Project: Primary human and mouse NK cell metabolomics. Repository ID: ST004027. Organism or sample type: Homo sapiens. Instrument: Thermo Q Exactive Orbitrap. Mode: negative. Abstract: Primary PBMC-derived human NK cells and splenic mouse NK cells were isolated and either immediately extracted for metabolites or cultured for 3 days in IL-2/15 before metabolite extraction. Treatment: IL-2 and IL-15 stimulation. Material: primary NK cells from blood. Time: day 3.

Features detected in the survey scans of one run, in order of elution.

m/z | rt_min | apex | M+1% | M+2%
316.979 | 6.56 | 1.1e5 | - | -
367.138 | 6.56 | 1.1e5 | - | -
248.076 | 6.56 | 1.0e5 | - | -
112.986 | 6.56 | 8.3e4 | - | -
210.981 | 6.56 | 7.0e4 | - | -
363.020 | 6.56 | 6.3e4 | - | -
228.008 | 6.56 | 5.8e4 | - | -
292.025 | 6.56 | 4.0e4 | - | -
152.994 | 6.56 | 3.8e4 | - | -
381.082 | 6.56 | 3.5e4 | - | -
152.870 | 6.56 | 3.4e4 | - | -
284.047 | 6.61 | 2.2e5 | - | -
210.930 | 6.61 | 2.0e5 | - | -
312.907 | 6.61 | 2.0e5 | - | -
330.917 | 6.61 | 1.8e5 | - | -
276.930 | 6.61 | 1.7e5 | - | -
318.076 | 6.61 | 1.5e5 | - | -
190.034 | 6.61 | 1.5e5 | - | -
293.174 | 6.61 | 1.4e5 | - | -
417.177 | 6.61 | 1.4e5 | - | -
286.910 | 6.61 | 1.1e5 | - | -
267.033 | 6.61 | 1.0e5 | - | -
360.021 | 6.61 | 9.7e4 | - | -
269.013 | 6.61 | 9.0e4 | - | -
282.044 | 6.61 | 8.9e4 | - | -
154.946 | 6.61 | 8.4e4 | - | -
320.017 | 6.61 | 8.1e4 | - | -
328.166 | 6.61 | 8.1e4 | - | -
122.071 | 6.61 | 7.4e4 | - | -
364.139 | 6.61 | 7.1e4 | - | -
288.907 | 6.61 | 5.7e4 | - | -
294.992 | 6.61 | 5.6e4 | - | -
244.021 | 6.61 | 5.5e4 | - | -
419.174 | 6.61 | 5.4e4 | - | -
209.932 | 6.61 | 5.2e4 | - | -
368.123 | 6.61 | 4.2e4 | - | -
174.827 | 6.61 | 4.0e4 | - | -
174.039 | 6.61 | 3.6e4 | - | -
575.055 | 6.61 | 2.8e4 | - | -
358.089 | 6.61 | 2.7e4 | - | -
236.104 | 6.61 | 2.5e4 | - | -
515.100 | 6.61 | 2.5e4 | - | -
112.921 | 6.61 | 2.4e4 | - | -
164.838 | 6.66 | 2.3e5 | - | -
162.841 | 6.66 | 2.3e5 | - | -
96.920 | 6.66 | 2.0e5 | - | -
270.797 | 6.66 | 2.0e5 | - | -
71.012 | 6.66 | 1.9e5 | - | -
152.882 | 6.66 | 1.8e5 | - | -
266.802 | 6.66 | 1.8e5 | - | -
361.005 | 6.66 | 1.5e5 | - | -
260.034 | 6.66 | 1.4e5 | - | -
210.841 | 6.66 | 1.3e5 | - | -
167.832 | 6.66 | 1.3e5 | - | -
201.075 | 6.66 | 1.2e5 | - | -
148.862 | 6.66 | 9.7e4 | - | -
197.956 | 6.66 | 9.7e4 | - | -
272.793 | 6.66 | 9.0e4 | - | -
421.928 | 6.66 | 8.8e4 | - | -
208.844 | 6.66 | 8.4e4 | - | -
419.931 | 6.66 | 8.2e4 | - | -
363.969 | 6.66 | 7.9e4 | - | -
203.091 | 6.66 | 7.3e4 | - | -
212.838 | 6.66 | 7.2e4 | - | -
361.972 | 6.66 | 7.1e4 | - | -
209.028 | 6.66 | 7.0e4 | - | -
229.070 | 6.66 | 6.6e4 | - | -
423.924 | 6.66 | 6.1e4 | - | -
265.018 | 6.66 | 5.9e4 | - | -
144.865 | 6.66 | 5.6e4 | - | -
338.060 | 6.66 | 5.0e4 | - | -
301.079 | 6.66 | 4.8e4 | - | -
479.886 | 6.66 | 4.7e4 | - | -
243.086 | 6.66 | 4.3e4 | - | -
130.013 | 6.66 | 4.3e4 | - | -
328.754 | 6.66 | 3.5e4 | - | -
242.102 | 6.66 | 3.4e4 | - | -
378.083 | 6.66 | 3.3e4 | - | -
184.936 | 6.66 | 3.1e4 | - | -
481.882 | 6.66 | 3.0e4 | - | -
377.084 | 6.66 | 2.7e4 | - | -
379.067 | 6.72 | 2.3e5 | - | -
150.885 | 6.72 | 2.0e5 | - | -
98.965 | 6.72 | 2.0e5 | - | -
239.076 | 6.72 | 1.6e5 | - | -
205.051 | 6.72 | 1.5e5 | - | -
217.017 | 6.72 | 1.4e5 | - | -
157.049 | 6.72 | 1.2e5 | - | -
187.096 | 6.72 | 1.2e5 | - | -
304.014 | 6.72 | 1.1e5 | - | -
159.064 | 6.72 | 9.0e4 | - | -
145.049 | 6.72 | 8.8e4 | - | -
242.175 | 6.72 | 8.3e4 | - | -
135.893 | 6.72 | 8.3e4 | - | -
306.011 | 6.72 | 7.3e4 | - | -
154.879 | 6.72 | 7.1e4 | - | -
378.071 | 6.72 | 6.0e4 | - | -
88.002 | 6.72 | 5.6e4 | - | -
102.018 | 6.72 | 5.3e4 | - | -
127.013 | 6.72 | 4.4e4 | - | -
320.091 | 6.72 | 4.4e4 | - | -
108.900 | 6.72 | 4.2e4 | - | -
132.898 | 6.72 | 3.5e4 | - | -
233.101 | 6.72 | 2.4e4 | - | -
114.018 | 6.72 | 2.0e4 | - | -
132.866 | 6.77 | 2.0e5 | - | -
134.863 | 6.77 | 1.0e5 | - | -
215.011 | 6.77 | 7.0e4 | - | -
280.019 | 6.77 | 5.7e4 | - | -
136.861 | 6.77 | 5.1e4 | - | -
236.029 | 6.77 | 4.8e4 | - | -
158.080 | 6.77 | 4.6e4 | - | -
186.112 | 6.77 | 2.8e4 | - | -
282.016 | 6.77 | 2.0e4 | - | -
293.009 | 6.83 | 2.2e5 | - | -
808.114 | 6.83 | 1.5e5 | - | -
305.102 | 6.88 | 1.5e5 | - | -
112.039 | 6.88 | 1.4e5 | - | -
546.184 | 6.88 | 1.3e5 | - | -
427.124 | 6.88 | 9.2e4 | - | -
244.042 | 6.88 | 8.1e4 | - | -
182.042 | 6.88 | 7.9e4 | - | -
211.082 | 6.88 | 4.9e4 | - | -
170.044 | 6.88 | 2.4e4 | - | -
140.070 | 6.93 | 1.9e5 | - | -
438.139 | 6.93 | 1.8e5 | - | -
228.063 | 6.93 | 1.7e5 | - | -
307.083 | 6.93 | 1.6e5 | - | -
106.039 | 6.93 | 1.4e5 | - | -
202.070 | 6.93 | 1.1e5 | - | -
172.060 | 6.93 | 1.0e5 | - | -
248.064 | 6.93 | 9.9e4 | - | -
430.154 | 6.93 | 9.8e4 | - | -
321.047 | 6.93 | 8.7e4 | - | -
545.184 | 6.93 | 8.5e4 | - | -
184.060 | 6.93 | 8.3e4 | - | -
166.060 | 6.93 | 6.2e4 | - | -
390.141 | 6.93 | 6.0e4 | - | -
112.984 | 6.93 | 5.9e4 | - | -
124.039 | 6.93 | 5.4e4 | - | -
232.081 | 6.93 | 5.4e4 | - | -
226.082 | 6.93 | 4.6e4 | - | -
112.959 | 6.93 | 4.2e4 | - | -
245.113 | 6.93 | 3.9e4 | - | -
210.079 | 6.93 | 3.8e4 | - | -
96.007 | 6.93 | 3.6e4 | - | -
365.049 | 6.98 | 2.1e5 | - | -
108.055 | 6.98 | 1.7e5 | - | -
118.039 | 6.98 | 1.6e5 | - | -
93.044 | 6.98 | 1.6e5 | - | -
479.161 | 6.98 | 1.2e5 | - | -
252.072 | 6.98 | 1.2e5 | - | -
228.988 | 6.98 | 1.1e5 | - | -
310.100 | 6.98 | 1.0e5 | - | -
217.117 | 6.98 | 1.0e5 | - | -
177.039 | 6.98 | 9.7e4 | - | -
227.991 | 6.98 | 5.8e4 | - | -
183.966 | 6.98 | 4.1e4 | - | -
117.927 | 6.98 | 4.1e4 | - | -
444.083 | 6.98 | 4.0e4 | - | -
214.070 | 6.98 | 3.5e4 | - | -
216.122 | 6.98 | 3.4e4 | - | -
148.989 | 6.98 | 3.3e4 | - | -
349.160 | 7.03 | 2.2e5 | - | -
299.099 | 7.03 | 2.0e5 | - | -
401.073 | 7.03 | 1.9e5 | - | -
97.028 | 7.03 | 1.7e5 | - | -
154.069 | 7.03 | 1.6e5 | - | -
463.090 | 7.03 | 1.4e5 | - | -
91.776 | 7.03 | 8.9e4 | - | -
292.071 | 7.03 | 8.0e4 | - | -
175.059 | 7.03 | 6.1e4 | - | -
196.060 | 7.03 | 5.0e4 | - | -
462.094 | 7.03 | 3.9e4 | - | -
108.044 | 7.03 | 3.8e4 | - | -
221.011 | 7.03 | 3.7e4 | - | -
130.049 | 7.08 | 2.3e5 | - | -
302.099 | 7.08 | 2.1e5 | - | -
72.991 | 7.08 | 1.9e5 | - | -
346.125 | 7.08 | 1.8e5 | - | -
111.007 | 7.08 | 1.6e5 | - | -
130.060 | 7.08 | 1.6e5 | - | -
78.957 | 7.08 | 1.5e5 | - | -
564.213 | 7.08 | 1.4e5 | - | -
445.080 | 7.08 | 1.4e5 | - | -
116.034 | 7.08 | 1.3e5 | - | -
385.114 | 7.08 | 1.2e5 | - | -
115.038 | 7.08 | 1.2e5 | - | -
181.026 | 7.08 | 1.1e5 | - | -
189.075 | 7.08 | 1.1e5 | - | -
269.086 | 7.08 | 8.9e4 | - | -
227.091 | 7.08 | 8.1e4 | - | -
215.054 | 7.08 | 8.0e4 | - | -
247.092 | 7.08 | 6.9e4 | - | -
376.136 | 7.08 | 6.8e4 | - | -
146.044 | 7.08 | 6.8e4 | - | -
239.063 | 7.08 | 6.7e4 | - | -
229.081 | 7.08 | 6.3e4 | - | -
417.185 | 7.08 | 6.1e4 | - | -
358.125 | 7.08 | 6.1e4 | - | -
